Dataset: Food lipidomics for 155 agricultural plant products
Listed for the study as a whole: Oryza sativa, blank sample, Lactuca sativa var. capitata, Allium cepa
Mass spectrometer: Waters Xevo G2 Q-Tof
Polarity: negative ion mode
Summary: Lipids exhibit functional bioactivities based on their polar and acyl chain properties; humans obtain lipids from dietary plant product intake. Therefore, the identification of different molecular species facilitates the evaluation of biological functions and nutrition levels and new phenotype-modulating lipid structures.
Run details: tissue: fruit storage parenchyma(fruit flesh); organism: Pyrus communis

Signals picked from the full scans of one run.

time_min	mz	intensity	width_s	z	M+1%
3.46	324.707	2.7e2	3	-	-
3.46	741.524	1.2e2	2	-	-
3.47	672.471	2.4e2	1	-	-
3.47	324.715	1.6e2	2	-	-
3.47	200.857	3.8e2	2	-	-
3.47	142.874	3.0e2	2	-	-
3.47	144.880	2.7e2	6	-	-
3.47	696.473	1.9e2	3	-	-
3.47	160.843	1.8e2	3	-	-
3.47	120.054	1.4e2	4	-	-
3.47	197.810	4.4e2	2	-	-
3.47	836.475	3.2e2	3	-	-
3.48	697.485	3.0e2	1	-	-
3.48	838.436	2.7e2	2	-	-
3.48	221.841	2.4e2	3	-	-
3.49	144.885	1.8e2	3	-	-
3.49	767.426	1.5e2	4	-	-
3.50	671.464	2.8e2	2	-	-
3.50	823.483	2.1e2	3	-	-
3.50	195.812	3.9e2	5	-	-
3.50	116.927	2.2e2	2	-	-
3.51	219.839	2.6e2	3	-	-
3.51	806.492	2.2e2	3	-	-
3.51	741.507	1.8e2	2	-	-
3.51	101.933	1.6e2	2	-	-
3.51	149.037	1.1e2	2	-	-
3.52	1095.550	2.4e2	2	-	-
3.52	199.805	2.2e2	4	-	-
3.52	219.846	2.6e2	2	-	-
3.52	839.515	2.5e2	2	-	-
3.52	299.202	2.1e2	3	-	-
3.52	159.977	1.9e2	5	-	-
3.52	109.038	4.3e2	5	-	-
3.52	697.492	3.2e2	2	-	-
3.52	816.508	3.0e2	3	-	-
3.52	694.444	2.7e2	2	-	-
3.52	122.038	1.4e2	2	-	-
3.53	998.569	5.0e2	2	-	-
3.53	971.541	3.8e2	2	-	-
3.53	931.438	2.2e2	2	-	-
3.53	144.883	3.9e2	2	-	-
3.53	134.016	1.7e2	2	-	-
3.54	322.714	3.8e2	5	-	-
3.54	844.527	2.4e2	1	-	-
3.54	197.807	5.1e2	5	-	-
3.54	834.506	2.5e2	2	-	-
3.54	101.934	3.8e2	1	-	-
3.54	971.550	3.3e2	2	-	-
3.54	134.891	2.0e2	1	-	-
3.54	119.024	1.4e2	2	-	-
3.55	706.461	1.5e2	3	-	-
3.56	324.715	1.8e2	3	-	-
3.56	819.502	4.7e2	3	-	-
3.57	843.515	4.6e2	3	-	-
3.57	697.482	2.1e2	1	-	-
3.57	137.012	2.0e2	2	-	-
3.57	957.470	1.3e2	3	-	-
3.57	197.814	3.0e2	2	-	-
3.57	125.035	1.4e2	3	-	-
3.57	820.499	3.4e2	2	-	-
3.57	182.837	1.7e2	2	-	-
3.57	257.821	1.4e2	3	-	-
3.58	819.510	3.2e2	2	-	-
3.58	925.495	2.1e2	2	-	-
3.59	738.521	1.3e2	2	-	-
3.59	219.841	5.0e2	2	-	-
3.59	199.805	2.0e2	3	-	-
3.59	889.467	1.3e2	2	-	-
3.59	822.531	3.7e2	5	-	-
3.59	261.890	2.8e2	1	-	-
3.60	671.465	3.6e2	6	-	-
3.60	769.375	2.0e2	3	-	-
3.60	791.430	1.9e2	1	-	-
3.60	136.051	1.2e2	3	-	-
3.61	159.977	2.0e2	3	-	-
3.61	142.882	2.4e2	2	-	-
3.61	860.542	2.1e2	1	-	-
3.62	761.518	3.4e2	2	-	-
3.62	101.934	3.2e2	3	-	-
3.62	195.806	2.0e2	1	-	-
3.62	738.490	1.8e2	2	-	-
3.62	322.718	2.9e2	5	-	-
3.63	121.041	2.6e2	2	-	-
3.63	109.042	5.1e2	16	-	-
3.63	698.522	2.2e2	2	-	-
3.64	137.011	1.9e2	2	-	-
3.64	320.718	4.2e2	6	-	-
3.64	144.923	4.0e2	4	-	-
3.64	115.002	3.2e2	2	-	-
3.64	756.458	2.8e2	2	-	-
3.64	138.020	1.5e2	2	-	-
3.65	219.848	3.4e2	2	-	-
3.65	845.521	3.0e2	2	1	61
3.65	754.428	2.1e2	2	-	-
3.65	735.483	2.6e2	3	-	-
3.65	867.479	1.6e2	3	-	-
3.66	776.548	3.8e2	3	-	-
3.66	142.885	2.7e2	1	-	-
3.66	116.929	1.6e2	2	-	-
3.66	730.545	3.6e2	3	-	-
